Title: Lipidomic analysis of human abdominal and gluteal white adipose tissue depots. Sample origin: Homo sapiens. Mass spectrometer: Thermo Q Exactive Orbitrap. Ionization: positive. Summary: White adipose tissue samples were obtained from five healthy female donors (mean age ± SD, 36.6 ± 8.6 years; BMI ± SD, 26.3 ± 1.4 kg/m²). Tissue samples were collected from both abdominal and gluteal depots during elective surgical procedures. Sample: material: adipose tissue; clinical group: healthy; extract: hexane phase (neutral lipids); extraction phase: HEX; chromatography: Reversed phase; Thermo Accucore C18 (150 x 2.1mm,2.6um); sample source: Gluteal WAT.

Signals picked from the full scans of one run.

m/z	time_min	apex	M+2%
447.9052	14.23	3.9e5	-
681.4224	14.23	3.1e5	39
753.5451	14.23	2.2e5	-
724.6095	14.23	2.1e5	-
422.3272	14.23	1.8e5	-
750.6260	14.23	1.7e5	-
251.0007	14.23	1.5e5	-
324.2177	14.23	1.3e5	-
464.3751	14.23	1.3e5	-
457.2726	14.23	1.2e5	-
571.4619	14.23	1.1e5	-
396.9078	14.23	1.1e5	-
414.1840	14.23	1.0e5	-
272.9452	14.23	1.0e5	-
268.1995	14.23	8.9e4	-
341.2329	14.23	8.3e4	-
314.2779	14.23	7.5e4	-
758.6314	14.28	5.6e5	-
620.5991	14.28	3.6e5	-
351.1002	14.28	3.1e5	-
594.5826	14.28	2.5e5	-
858.7208	14.28	1.8e5	-
573.8515	14.28	1.6e5	-
317.1158	14.28	1.4e5	-
358.1513	14.28	1.1e5	-
464.8958	14.28	1.1e5	-
285.2067	14.28	1.1e5	-
408.2311	14.28	1.1e5	-
570.4384	14.28	1.0e5	-
307.1909	14.28	9.3e4	-
328.3582	14.28	8.7e4	-
446.8891	14.28	8.5e4	-
495.8356	14.28	8.5e4	-
270.2151	14.32	8.5e4	-
301.9010	14.32	8.4e4	-
559.5188	14.41	1.3e5	-
342.3739	14.41	9.7e4	-
337.2359	14.41	7.7e4	-
782.5847	14.46	4.9e5	-
765.5579	14.46	3.0e5	-
